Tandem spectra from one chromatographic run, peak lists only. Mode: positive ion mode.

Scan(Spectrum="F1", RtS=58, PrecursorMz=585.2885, peakList={585.2896: 100, 583.2961: 72, 525.2879: 9, 526.2899: 3})

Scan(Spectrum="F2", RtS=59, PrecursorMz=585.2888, peakList={585.2877: 100, 583.2931: 71, 525.2852: 7, 526.2931: 4})

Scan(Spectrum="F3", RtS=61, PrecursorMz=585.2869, peakList={583.2933: 100, 585.2855: 82, 525.2875: 23, 526.2922: 5})

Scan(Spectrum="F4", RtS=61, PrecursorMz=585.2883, peakList={583.2951: 100, 585.2891: 61, 525.2855: 21, 526.2932: 4})

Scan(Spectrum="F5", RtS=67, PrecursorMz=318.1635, peakList={318.1643: 100, 89.0578: 21, 177.1091: 14, 134.0910: 14, 133.0934: 13, 316.1216: 13, 231.2900: 12, 155.0227: 12, 121.1023: 11, 124.0824: 10, 157.1363: 10, 80.0433: 9, 155.0820: 9, 166.0844: 9, 162.9825: 9, 185.0732: 9, 243.0614: 8, 294.0012: 8})

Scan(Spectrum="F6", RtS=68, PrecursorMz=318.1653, peakList={318.1658: 100, 89.0609: 18, 224.9895: 11, 312.1419: 9, 190.0499: 9, 223.8627: 9, 87.0412: 8, 159.0851: 8, 160.0765: 8, 219.1191: 8, 291.0598: 8, 202.0864: 8, 206.1257: 8, 147.0929: 7, 249.0403: 7, 299.0784: 7, 199.0619: 7, 103.0572: 7})

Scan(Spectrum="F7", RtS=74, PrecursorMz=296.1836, peakList={89.0585: 100, 133.0861: 66, 102.0683: 46, 164.1048: 18, 164.0738: 16, 111.0699: 14, 148.0913: 14, 153.0723: 14, 152.1053: 13, 124.0826: 13, 139.1152: 13, 134.0870: 13, 251.9776: 13, 155.1016: 12, 278.1319: 12, 87.0431: 12, 179.1284: 12, 80.0538: 11})

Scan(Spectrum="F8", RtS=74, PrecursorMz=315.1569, peakList={315.1582: 100, 207.0554: 33, 277.0966: 18, 161.0647: 17, 251.0856: 15, 89.0582: 13, 293.1328: 13, 145.0178: 11, 189.0462: 11, 218.1036: 11, 269.0454: 10, 181.0353: 9, 240.1019: 9, 159.0352: 8, 220.0084: 8, 121.0315: 8, 251.0409: 8, 166.0926: 7})

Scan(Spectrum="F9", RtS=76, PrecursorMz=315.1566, peakList={315.1568: 100, 207.0525: 20, 161.0647: 17, 251.0773: 16, 277.0921: 11, 119.0004: 9, 181.0353: 8, 183.0804: 7, 233.0711: 7, 196.0827: 6, 89.0582: 6, 188.0994: 5, 259.0860: 5, 228.0922: 5, 281.1069: 4, 281.1587: 4, 309.9173: 4, 123.0425: 4})

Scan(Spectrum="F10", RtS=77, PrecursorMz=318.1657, peakList={318.1646: 100, 89.0612: 10, 133.0850: 10, 86.0986: 5, 163.0311: 4, 221.1359: 4, 149.0093: 4, 80.0528: 4, 184.9496: 4, 111.0700: 3, 278.0977: 3, 235.9910: 3, 271.1756: 3, 120.0799: 3, 146.0938: 3, 186.0898: 3, 190.0822: 3, 235.0799: 3})

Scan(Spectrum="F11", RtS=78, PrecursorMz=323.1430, peakList={147.0366: 100, 235.0888: 48, 205.0190: 48, 204.0678: 42, 89.0579: 38, 178.9969: 37, 248.0384: 29, 176.9852: 26, 305.0962: 26, 274.0714: 21, 148.0466: 20, 175.0132: 20, 234.0949: 20, 113.0586: 19, 132.9572: 19, 221.0100: 19, 122.0632: 18, 205.0682: 18})

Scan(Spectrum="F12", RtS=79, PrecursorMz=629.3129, peakList={629.3165: 100, 627.3199: 87, 569.3160: 20, 332.0239: 4})

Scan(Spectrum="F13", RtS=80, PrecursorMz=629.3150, peakList={629.3143: 100, 627.3190: 84, 569.3098: 14, 570.3107: 4})

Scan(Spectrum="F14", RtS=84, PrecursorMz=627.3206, peakList={627.3190: 100, 569.3105: 23, 570.3181: 11, 560.4979: 3, 332.1654: 3, 235.0656: 3, 253.0849: 3, 542.0580: 2, 221.9282: 2, 172.0029: 2, 292.1008: 2, 358.0452: 2, 445.2341: 2, 569.2547: 2, 573.5638: 2, 278.1010: 2, 460.0690: 2, 570.2577: 2})

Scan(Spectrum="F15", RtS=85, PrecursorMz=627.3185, peakList={627.3193: 100, 569.3243: 18, 519.0959: 6, 233.0776: 6, 558.0006: 5, 570.3307: 5, 625.2917: 5, 120.0794: 4, 578.9834: 4, 303.1383: 4, 498.9913: 4, 210.0918: 4, 228.1001: 4, 171.1359: 4, 419.7983: 4, 275.0538: 4, 181.0973: 3, 523.2906: 3})

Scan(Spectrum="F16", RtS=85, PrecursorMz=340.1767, peakList={340.1806: 100, 265.0936: 12, 317.1321: 12, 144.9884: 9, 338.1697: 9, 203.0916: 9, 205.0954: 9, 338.6762: 9, 176.0613: 8, 337.1730: 8, 161.0955: 7, 118.0646: 7, 145.0651: 7, 303.1234: 7, 311.2070: 7, 146.0894: 6, 150.0954: 6, 173.0861: 6})

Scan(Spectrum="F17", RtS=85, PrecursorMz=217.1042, peakList={217.1048: 100, 193.0678: 33, 215.1241: 20, 192.0768: 20, 174.9603: 16, 177.0655: 16, 181.0951: 16, 184.0392: 14, 169.9489: 14, 85.1002: 13, 195.0159: 13, 202.9921: 12, 143.0673: 12, 171.9230: 12, 173.0866: 12, 199.9156: 12, 135.0446: 10, 133.9274: 10})

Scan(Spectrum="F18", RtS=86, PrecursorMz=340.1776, peakList={340.1781: 100, 133.0849: 25, 89.0577: 12, 80.0551: 8, 293.1085: 7, 134.0421: 7, 155.0903: 7, 90.0706: 7, 83.0473: 7, 319.0911: 7, 253.1315: 7, 296.1175: 7, 148.0983: 6, 102.0681: 6, 126.0917: 6, 128.0813: 6, 177.1146: 6, 116.0675: 6})

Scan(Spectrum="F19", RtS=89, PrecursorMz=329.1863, peakList={89.0597: 100, 133.0822: 21, 177.1080: 18, 144.0737: 18, 281.9126: 18, 98.0613: 17, 161.0181: 15, 129.0506: 15, 263.9022: 15, 239.1486: 14, 218.1349: 13, 84.0811: 12, 226.0700: 12, 90.0622: 12, 185.9996: 12, 284.1026: 12, 175.0377: 11, 203.0260: 11})

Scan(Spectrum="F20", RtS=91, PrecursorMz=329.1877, peakList={89.0606: 100, 177.1109: 52, 133.0834: 36, 294.0927: 19, 124.0861: 18, 284.1890: 18, 170.1163: 17, 144.0386: 16, 263.9057: 16, 211.0001: 15, 229.0945: 15, 275.1317: 15, 305.1569: 15, 165.0668: 14, 255.2336: 14, 142.0904: 14, 238.0873: 13, 199.1128: 13})

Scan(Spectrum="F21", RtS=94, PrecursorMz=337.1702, peakList={337.1686: 100, 89.0601: 39, 133.0873: 21, 251.0784: 12, 233.0694: 11, 315.1629: 11, 225.0542: 11, 204.0337: 10, 254.0608: 9, 173.0699: 8, 202.0745: 8, 223.0660: 8, 305.0727: 8, 193.0695: 8, 207.0506: 8, 265.1603: 8, 235.0887: 8, 162.0528: 8})

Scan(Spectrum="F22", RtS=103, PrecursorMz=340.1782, peakList={340.1800: 100, 133.0863: 11, 111.0747: 4, 89.0592: 4, 166.0912: 4, 338.1709: 3, 177.1144: 3, 189.0464: 2, 80.0550: 2, 129.0312: 2, 227.0405: 2, 176.0973: 2, 259.9830: 2, 302.1696: 2, 112.0381: 2, 144.0736: 2, 162.0908: 2, 90.0438: 2})

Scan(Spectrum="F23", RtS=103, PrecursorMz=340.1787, peakList={340.1791: 100, 89.0582: 13, 338.1750: 7, 144.0777: 3, 133.0834: 3, 124.0812: 2, 134.0373: 2, 90.0629: 2, 239.0726: 2, 252.0832: 2, 193.0719: 2, 84.0462: 1, 168.9956: 1, 316.1666: 1, 302.0964: 1, 139.0335: 1, 265.0807: 1, 303.0716: 1})

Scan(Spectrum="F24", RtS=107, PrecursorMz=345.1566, peakList={204.0714: 100, 205.0139: 79, 178.9979: 74, 89.0594: 53, 160.0473: 44, 132.9665: 40, 147.0342: 40, 176.9843: 37, 231.0304: 34, 249.0464: 32, 247.0899: 30, 262.1067: 30, 146.0379: 29, 228.0581: 28, 181.0633: 27, 207.0562: 26, 271.0529: 25, 190.0526: 25})

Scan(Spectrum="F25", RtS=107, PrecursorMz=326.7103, peakList={182.0810: 100, 89.0602: 99, 136.0759: 74, 164.0701: 61, 133.0847: 57, 177.1090: 26, 144.0768: 21, 126.0908: 21, 88.0475: 16, 97.1045: 15, 131.0682: 14, 221.1400: 12, 240.1116: 11, 210.1290: 11, 308.1571: 11, 124.0816: 10, 280.8853: 10, 166.0867: 9})

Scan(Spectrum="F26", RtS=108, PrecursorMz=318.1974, peakList={89.0592: 100, 133.0843: 71, 102.0672: 40, 80.0555: 25, 177.1112: 22, 146.0931: 13, 155.0992: 12, 90.0636: 12, 111.0733: 7, 87.0424: 7, 134.0901: 6, 283.1791: 5, 124.0807: 5, 107.0683: 4, 221.1388: 4})

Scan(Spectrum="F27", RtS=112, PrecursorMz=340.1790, peakList={340.1775: 100, 89.0583: 25, 133.0845: 13, 86.0962: 5, 292.0557: 4, 338.1693: 4, 201.0553: 4, 166.0807: 4, 176.0864: 4, 115.0718: 4, 333.8969: 4, 274.0234: 3, 89.0336: 3, 224.9770: 3, 233.0688: 3, 231.1499: 3, 308.1468: 3, 310.1920: 3})

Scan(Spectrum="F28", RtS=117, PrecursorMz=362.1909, peakList={362.1915: 100, 133.0861: 13, 144.0777: 11, 89.0594: 10, 80.0551: 8, 360.1581: 8, 360.1945: 7, 359.6866: 5, 269.0421: 4, 317.2322: 4, 360.1010: 4, 129.0829: 4, 135.1002: 4, 207.0571: 4, 159.9436: 4, 212.0809: 4, 169.0982: 4, 318.9231: 4})

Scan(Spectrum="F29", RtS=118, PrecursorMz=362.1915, peakList={362.1918: 100, 89.0607: 11, 80.0538: 7, 145.0936: 7, 319.1231: 7, 91.0539: 6, 281.1617: 6, 105.0692: 6, 133.0829: 6, 251.0837: 6, 227.1944: 6, 314.1233: 6, 119.0588: 5, 177.1030: 5, 178.1276: 5, 188.1011: 5, 359.1798: 5, 79.0516: 5})

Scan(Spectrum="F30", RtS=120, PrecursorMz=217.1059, peakList={217.1049: 100, 137.0513: 11, 124.9649: 11, 180.9851: 11, 125.0601: 10, 123.0819: 9, 195.9458: 9, 136.9303: 8, 164.9623: 8, 213.0603: 8, 174.9591: 7, 158.1014: 6, 184.0163: 5, 151.9466: 5})

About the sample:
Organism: Homo sapiens
MS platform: maXis
Study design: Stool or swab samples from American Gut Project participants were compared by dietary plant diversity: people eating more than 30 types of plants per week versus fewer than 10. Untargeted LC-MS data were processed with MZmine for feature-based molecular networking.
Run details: method: maXis QTOF LC-MS
Data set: American Gut Project - Subset of High vs Low Plant Eaters - MZmine Processing for FBMN
